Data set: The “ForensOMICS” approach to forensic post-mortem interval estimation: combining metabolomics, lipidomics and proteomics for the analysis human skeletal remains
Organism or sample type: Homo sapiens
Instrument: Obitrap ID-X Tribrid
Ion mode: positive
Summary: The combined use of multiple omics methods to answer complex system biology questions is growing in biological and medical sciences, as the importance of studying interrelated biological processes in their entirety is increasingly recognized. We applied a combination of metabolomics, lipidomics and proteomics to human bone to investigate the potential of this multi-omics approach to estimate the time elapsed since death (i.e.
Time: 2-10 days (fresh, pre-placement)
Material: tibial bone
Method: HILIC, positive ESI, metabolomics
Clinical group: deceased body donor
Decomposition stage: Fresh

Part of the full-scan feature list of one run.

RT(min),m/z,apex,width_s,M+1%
4.24,394.3517,9.8e4,10,-
4.24,315.1652,9.7e4,6,-
4.24,593.0866,9.5e4,3,-
4.24,325.1477,9.4e4,9,-
4.24,924.1364,8.8e4,3,-
4.24,297.1545,7.9e4,6,-
4.24,627.4344,7.4e4,4,-
4.24,415.1693,7.4e4,6,-
4.24,776.4839,7.3e4,4,-
4.26,337.1475,1.3e5,7,-
4.26,186.0867,7.3e4,6,-
4.27,835.5832,2.5e5,9,-
4.27,365.1793,2.0e5,5,-
4.27,483.3753,1.5e5,10,-
4.27,880.1105,1.5e5,7,-
4.27,356.1919,1.3e5,7,-
4.27,521.3376,1.1e5,9,-
4.27,343.1968,9.9e4,6,-
4.27,284.1594,9.4e4,10,-
4.28,158.0918,2.0e5,4,-
4.28,378.1744,1.7e5,6,-
4.28,294.1050,7.9e4,5,-
4.29,114.1021,3.1e5,5,-
4.29,477.2419,1.3e5,5,-
4.29,184.1073,1.3e5,5,-
4.29,238.1176,1.3e5,5,-
4.29,266.1103,9.3e4,9,-
4.29,212.0690,8.3e4,5,-
4.30,508.3744,1.8e5,6,21
4.30,455.2603,1.1e5,8,-
4.30,278.1101,9.9e4,6,-
4.30,414.2338,8.5e4,11,-
4.31,436.2157,1.0e5,9,-
4.32,518.3196,1.9e5,6,31
4.32,214.1178,1.2e5,6,-
4.32,240.0947,1.1e5,9,-
4.32,252.0947,1.0e5,6,-
4.32,115.0861,9.6e4,7,-
4.33,236.0997,2.0e5,5,-
4.34,126.1021,1.0e5,6,-
4.35,111.0912,2.0e5,9,-
4.35,137.0452,2.0e5,5,-
4.35,128.1065,1.8e5,4,-
4.35,136.0752,9.9e4,6,-
4.36,532.2384,1.3e5,7,-
4.36,762.5304,1.1e5,7,61
4.36,281.1231,9.9e4,6,-
4.37,201.1590,2.3e5,6,11
4.40,384.2348,2.2e5,5,-
4.40,100.0865,2.2e5,5,-
4.40,252.1082,1.3e5,6,-
4.40,132.1014,1.1e5,6,-
4.40,363.1651,1.0e5,7,-
4.40,115.0749,1.0e5,5,-
4.40,156.1126,9.3e4,8,-
4.40,153.1017,8.6e4,6,-
4.43,307.1366,3.9e5,8,19
4.43,278.0611,2.2e5,5,-
4.43,268.1282,1.8e5,9,-
4.43,173.4602,1.3e5,5,-
4.44,527.9028,4.3e5,4,-
4.44,237.0347,3.2e5,8,-
4.44,285.1547,2.9e5,7,19
4.44,371.1920,2.9e5,6,20
4.44,100.0866,2.3e5,2,-
4.44,508.6585,1.8e5,3,-
4.44,155.0810,1.7e5,8,-
4.44,821.5676,1.7e5,4,-
4.44,640.5336,1.7e5,2,-
4.44,709.9450,1.7e5,6,-
4.44,463.0784,1.7e5,5,-
4.44,538.0092,1.6e5,9,-
4.44,684.5598,1.6e5,4,-
4.44,242.1127,1.5e5,8,-
4.44,484.0171,1.5e5,8,-
4.44,527.0394,1.5e5,3,-
4.44,797.4947,1.4e5,5,-
4.44,192.1587,1.3e5,3,-
4.44,920.6846,1.3e5,3,-
4.44,269.0015,1.3e5,8,-
4.44,280.0591,1.3e5,5,-
4.44,471.0217,1.2e5,5,-
4.44,172.1074,1.2e5,6,-
4.44,412.2183,1.2e5,5,-
4.44,441.2447,1.1e5,8,-
4.44,343.2082,1.1e5,4,-
4.44,211.1070,1.1e5,7,-
4.44,393.1740,1.1e5,7,-
4.44,208.1074,1.1e5,5,-
4.44,666.4659,1.1e5,3,-
4.44,533.0246,9.7e4,3,-
4.44,800.5578,9.1e4,5,-
4.44,880.6121,8.2e4,5,-
4.44,386.2028,7.9e4,6,-
4.44,614.4816,7.5e4,5,-
4.44,480.3072,7.5e4,3,-
4.44,804.4860,7.4e4,2,-
4.44,888.1084,7.3e4,2,-
4.44,636.4439,7.2e4,20,-
4.45,469.0240,1.2e5,5,-
4.46,128.0814,2.6e5,5,-
4.46,267.0036,2.2e5,9,-
4.46,126.0657,1.9e5,6,-
4.46,239.0328,1.2e5,9,-
4.47,221.0161,1.5e5,8,-
4.47,238.0580,1.2e5,6,-
4.47,419.0606,1.0e5,8,-
4.47,286.1752,9.0e4,7,-
4.47,438.2969,8.9e4,8,-
4.47,245.1599,8.6e4,6,-
4.49,202.1179,7.8e4,6,-
4.49,369.1764,7.5e4,8,-
4.50,420.0556,4.1e5,8,-
4.50,240.0406,3.1e5,8,-
4.50,495.0398,1.1e5,5,-
4.51,494.3224,3.0e5,8,35
4.51,197.0913,2.7e5,5,-
4.51,329.1921,2.6e5,6,-
4.51,146.0918,2.6e5,5,-
4.51,482.0193,2.5e5,8,71
4.51,109.0756,2.1e5,5,-
4.51,316.1968,1.9e5,7,-
4.51,198.1230,1.9e5,6,-
4.51,110.0596,1.8e5,5,-
4.51,170.0805,1.8e5,8,-
4.51,734.5200,1.6e5,10,-
4.51,567.3597,1.5e5,3,-
4.51,456.2444,1.3e5,8,-
4.51,622.1026,1.3e5,10,-
4.51,271.1755,1.2e5,4,-
4.51,566.4256,1.1e5,4,-
4.51,611.3859,1.1e5,3,-
4.51,598.0837,9.7e4,5,-
4.51,309.0949,9.3e4,6,-
4.51,594.9446,9.3e4,4,-
4.51,612.4241,8.7e4,6,-
4.51,431.0780,8.3e4,4,-
4.51,453.7838,7.8e4,5,-
4.52,143.0809,2.8e5,5,-
4.52,203.1383,1.3e5,5,-
4.52,169.0965,1.2e5,5,-
4.52,253.1285,1.2e5,5,-
4.52,312.1653,9.9e4,6,-
4.52,157.0601,8.6e4,9,-
4.53,329.1808,2.6e5,9,17
4.53,592.4176,1.9e5,6,-
4.53,552.3500,1.8e5,11,-
4.53,213.1702,1.4e5,5,-
4.53,438.3778,1.1e5,17,-
4.53,229.1287,1.1e5,4,-
4.53,478.9736,9.7e4,9,-
4.53,469.3597,8.9e4,10,-
4.53,569.0666,8.2e4,4,-
4.53,188.1022,7.8e4,6,-
4.53,299.1702,7.3e4,7,-
4.54,182.0893,1.8e5,6,-
4.54,192.0760,1.3e5,6,-
4.54,181.1440,1.0e5,5,-
4.54,302.1951,9.0e4,6,-
4.54,100.0752,8.8e4,5,-
4.56,114.1020,2.1e5,5,-
4.57,168.0649,1.3e5,6,-
4.58,201.1590,1.8e5,7,-
4.58,400.2182,1.3e5,15,-
4.58,195.1597,7.7e4,6,-
4.59,351.1631,1.9e5,10,-
4.59,493.6488,1.7e5,8,-
4.59,312.1542,1.2e5,8,-
4.59,539.3823,1.1e5,6,-
4.59,625.7266,9.7e4,8,-
4.59,475.2262,8.3e4,6,-
4.63,266.1102,3.1e5,5,-
4.63,748.5343,2.9e5,10,-
4.63,422.2004,2.5e5,7,19
4.63,244.1282,2.4e5,7,-
4.63,577.7422,2.0e5,5,-
4.63,550.4172,1.6e5,3,-
4.63,753.4689,1.6e5,3,48
4.63,281.1212,1.4e5,6,-
4.63,621.8928,1.4e5,3,-
4.63,538.0091,1.3e5,4,-
4.63,553.7230,1.3e5,6,-
4.63,397.2073,1.2e5,15,-
4.63,463.2267,1.1e5,6,-
4.63,139.0973,1.1e5,3,-
4.63,563.7355,1.0e5,3,-
4.63,506.3910,9.9e4,3,-
4.63,638.9711,9.6e4,3,-
4.63,820.0099,9.1e4,4,-
4.63,611.0512,9.0e4,22,-
4.63,468.3885,8.7e4,3,-
4.63,383.1920,8.2e4,10,-
4.63,201.1226,7.8e4,6,-
4.64,645.9655,4.4e5,3,44
4.64,623.9522,4.1e5,28,-
4.64,667.9785,3.9e5,35,20
4.64,734.0177,3.1e5,3,22
4.64,770.5475,3.0e5,3,-
4.64,835.5834,2.5e5,3,-
4.64,816.6381,2.4e5,3,-
